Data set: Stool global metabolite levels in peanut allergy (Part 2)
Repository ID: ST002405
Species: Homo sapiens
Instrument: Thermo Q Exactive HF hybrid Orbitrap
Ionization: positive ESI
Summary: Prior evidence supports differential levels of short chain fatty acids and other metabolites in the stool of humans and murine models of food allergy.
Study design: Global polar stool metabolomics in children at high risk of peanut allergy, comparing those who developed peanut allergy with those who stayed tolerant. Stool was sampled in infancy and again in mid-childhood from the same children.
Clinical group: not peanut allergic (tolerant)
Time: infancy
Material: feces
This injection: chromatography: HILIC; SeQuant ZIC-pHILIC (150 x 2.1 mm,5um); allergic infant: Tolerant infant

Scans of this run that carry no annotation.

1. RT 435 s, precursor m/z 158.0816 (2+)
[
MZ: 112.0761; rel_int: 100
MZ: 116.0709; rel_int: 75
MZ: 158.0812; rel_int: 66
MZ: 98.0606; rel_int: 62
MZ: 114.0664; rel_int: 24
MZ: 68.0503; rel_int: 22
MZ: 70.0660; rel_int: 20
MZ: 84.0814; rel_int: 9
MZ: 56.0503; rel_int: 8
MZ: 55.0187; rel_int: 8
]

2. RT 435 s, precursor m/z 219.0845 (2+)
[
MZ: 219.0841; rel_int: 100
MZ: 178.0535; rel_int: 6
MZ: 88.0398; rel_int: 4
MZ: 91.0218; rel_int: 3
MZ: 175.1236; rel_int: 2
MZ: 82.3027; rel_int: 1
MZ: 107.8793; rel_int: 1
MZ: 106.0505; rel_int: 1
MZ: 74.0610; rel_int: 1
MZ: 73.0117; rel_int: 1
]

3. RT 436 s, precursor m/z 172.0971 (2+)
[
MZ: 114.0554; rel_int: 100
MZ: 68.0503; rel_int: 36
MZ: 172.0970; rel_int: 7
]

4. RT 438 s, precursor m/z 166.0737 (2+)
[
MZ: 120.0811; rel_int: 100
MZ: 103.0547; rel_int: 15
MZ: 131.0494; rel_int: 3
MZ: 166.0722; rel_int: 3
MZ: 93.0704; rel_int: 3
MZ: 149.0599; rel_int: 2
MZ: 79.0548; rel_int: 2
]

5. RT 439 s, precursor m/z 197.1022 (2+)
[
MZ: 69.0343; rel_int: 100
MZ: 111.0445; rel_int: 48
MZ: 81.0342; rel_int: 36
MZ: 129.0548; rel_int: 36
MZ: 83.0499; rel_int: 28
MZ: 85.0292; rel_int: 20
MZ: 147.0652; rel_int: 14
MZ: 87.0447; rel_int: 13
MZ: 75.0449; rel_int: 13
MZ: 125.0600; rel_int: 11
]

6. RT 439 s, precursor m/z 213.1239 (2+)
[
MZ: 70.0660; rel_int: 100
MZ: 213.1238; rel_int: 62
MZ: 116.0710; rel_int: 19
MZ: 88.0764; rel_int: 3
]

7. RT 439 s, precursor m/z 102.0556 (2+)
[
MZ: 56.0504; rel_int: 100
MZ: 58.0660; rel_int: 97
MZ: 74.0244; rel_int: 53
MZ: 102.0555; rel_int: 51
MZ: 74.0609; rel_int: 30
MZ: 59.0500; rel_int: 28
MZ: 84.0452; rel_int: 18
MZ: 77.9532; rel_int: 3
MZ: 77.9406; rel_int: 3
MZ: 84.0815; rel_int: 3
]

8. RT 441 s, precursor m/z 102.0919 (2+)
[
MZ: 56.0504; rel_int: 100
MZ: 58.0660; rel_int: 87
MZ: 74.0245; rel_int: 50
MZ: 74.0609; rel_int: 28
MZ: 59.0501; rel_int: 25
MZ: 84.0450; rel_int: 16
MZ: 102.0917; rel_int: 9
MZ: 79.2523; rel_int: 3
MZ: 75.9315; rel_int: 3
MZ: 85.0291; rel_int: 2
]

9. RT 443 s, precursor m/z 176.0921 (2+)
[
MZ: 129.1049; rel_int: 100
MZ: 116.0710; rel_int: 42
MZ: 158.0811; rel_int: 42
MZ: 98.0607; rel_int: 28
MZ: 111.0815; rel_int: 19
MZ: 70.0659; rel_int: 10
MZ: 55.0189; rel_int: 5
MZ: 56.0505; rel_int: 5
MZ: 112.0764; rel_int: 5
MZ: 71.0501; rel_int: 5
]

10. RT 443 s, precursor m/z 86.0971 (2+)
[
MZ: 86.0971; rel_int: 100
MZ: 58.0662; rel_int: 8
MZ: 81.5888; rel_int: 8
MZ: 69.0705; rel_int: 7
MZ: 78.0288; rel_int: 6
MZ: 77.9412; rel_int: 6
MZ: 78.0849; rel_int: 6
MZ: 79.6931; rel_int: 6
MZ: 81.5954; rel_int: 5
MZ: 93.6654; rel_int: 5
]

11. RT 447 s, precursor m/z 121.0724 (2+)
[
MZ: 61.0405; rel_int: 100
]

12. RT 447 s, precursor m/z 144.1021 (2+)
[
MZ: 144.1021; rel_int: 100
MZ: 98.0970; rel_int: 11
MZ: 84.0815; rel_int: 7
MZ: 58.0660; rel_int: 7
MZ: 70.0659; rel_int: 1
MZ: 102.0555; rel_int: 1
MZ: 72.0814; rel_int: 1
]

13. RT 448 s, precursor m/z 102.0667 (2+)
[
MZ: 56.0504; rel_int: 100
MZ: 58.0660; rel_int: 97
MZ: 74.0245; rel_int: 61
MZ: 74.0608; rel_int: 32
MZ: 59.0500; rel_int: 30
MZ: 61.0405; rel_int: 24
MZ: 84.0450; rel_int: 16
MZ: 75.2788; rel_int: 4
MZ: 85.0291; rel_int: 4
MZ: 85.8956; rel_int: 4
]

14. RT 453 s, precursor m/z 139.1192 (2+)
[
MZ: 92.1109; rel_int: 100
MZ: 139.1196; rel_int: 4
MZ: 81.0453; rel_int: 3
]

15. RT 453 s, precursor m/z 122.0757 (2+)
[
MZ: 61.0405; rel_int: 100
MZ: 62.0439; rel_int: 79
MZ: 62.0378; rel_int: 56
MZ: 86.0920; rel_int: 12
MZ: 131.2736; rel_int: 12
MZ: 78.8119; rel_int: 11
MZ: 78.8056; rel_int: 10
MZ: 72.3379; rel_int: 10
MZ: 78.7826; rel_int: 10
MZ: 78.6212; rel_int: 10
]

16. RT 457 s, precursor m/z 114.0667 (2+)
[
MZ: 114.0666; rel_int: 100
MZ: 86.0720; rel_int: 8
MZ: 104.0822; rel_int: 1
MZ: 68.0503; rel_int: 1
MZ: 96.0811; rel_int: 1
MZ: 79.0548; rel_int: 1
MZ: 69.0708; rel_int: 1
]

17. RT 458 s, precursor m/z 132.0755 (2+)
[
MZ: 86.0971; rel_int: 100
]

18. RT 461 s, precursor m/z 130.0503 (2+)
[
MZ: 84.0451; rel_int: 100
MZ: 130.0502; rel_int: 21
MZ: 56.0504; rel_int: 5
MZ: 84.0814; rel_int: 4
]

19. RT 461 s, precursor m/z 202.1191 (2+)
[
MZ: 202.1188; rel_int: 100
MZ: 70.0659; rel_int: 58
MZ: 71.0612; rel_int: 49
MZ: 88.0763; rel_int: 15
MZ: 71.0500; rel_int: 12
MZ: 86.0972; rel_int: 7
MZ: 158.1285; rel_int: 5
MZ: 114.0555; rel_int: 2
MZ: 69.0342; rel_int: 2
MZ: 85.1557; rel_int: 2
]

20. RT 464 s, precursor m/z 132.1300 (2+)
[
MZ: 86.0971; rel_int: 100
]

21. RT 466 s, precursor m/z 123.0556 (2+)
[
MZ: 81.0455; rel_int: 100
MZ: 123.0556; rel_int: 94
MZ: 95.0610; rel_int: 45
MZ: 68.0503; rel_int: 5
]

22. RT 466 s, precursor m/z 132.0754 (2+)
[
MZ: 86.0971; rel_int: 100
]

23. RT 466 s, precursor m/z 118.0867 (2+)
[
MZ: 118.0866; rel_int: 100
MZ: 58.0660; rel_int: 18
MZ: 59.0738; rel_int: 15
MZ: 72.0817; rel_int: 3
]

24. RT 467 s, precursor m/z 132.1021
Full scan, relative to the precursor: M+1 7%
[
MZ: 86.0971; rel_int: 100
MZ: 132.1016; rel_int: 4
]

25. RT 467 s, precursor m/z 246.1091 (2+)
[
MZ: 114.0666; rel_int: 100
MZ: 246.1086; rel_int: 54
MZ: 73.0292; rel_int: 7
MZ: 86.0719; rel_int: 3
MZ: 228.1342; rel_int: 2
]

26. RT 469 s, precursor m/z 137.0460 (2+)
[
MZ: 137.0459; rel_int: 100
MZ: 110.0354; rel_int: 10
MZ: 119.0355; rel_int: 7
MZ: 94.0407; rel_int: 4
MZ: 82.0408; rel_int: 2
MZ: 55.0301; rel_int: 1
MZ: 86.3547; rel_int: 1
MZ: 78.0112; rel_int: 1
MZ: 131.4835; rel_int: 1
MZ: 77.9848; rel_int: 1
]

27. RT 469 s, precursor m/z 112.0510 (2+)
[
MZ: 112.0510; rel_int: 100
MZ: 95.0246; rel_int: 18
MZ: 69.0456; rel_int: 5
MZ: 94.0405; rel_int: 3
MZ: 68.0139; rel_int: 1
MZ: 67.0299; rel_int: 1
MZ: 95.0608; rel_int: 1
]

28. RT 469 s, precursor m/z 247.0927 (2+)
[
MZ: 247.0925; rel_int: 100
MZ: 90.0556; rel_int: 22
MZ: 157.0610; rel_int: 13
MZ: 85.0291; rel_int: 6
MZ: 115.0395; rel_int: 6
MZ: 97.0290; rel_int: 6
MZ: 111.0558; rel_int: 5
MZ: 71.0135; rel_int: 2
MZ: 114.0666; rel_int: 2
MZ: 124.0872; rel_int: 2
]

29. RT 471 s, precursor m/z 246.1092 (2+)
[
MZ: 114.0666; rel_int: 100
MZ: 246.1087; rel_int: 60
MZ: 73.0292; rel_int: 6
]

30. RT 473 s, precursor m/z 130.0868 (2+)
[
MZ: 84.0451; rel_int: 100
MZ: 84.0815; rel_int: 35
MZ: 130.0865; rel_int: 14
MZ: 56.0503; rel_int: 6
]
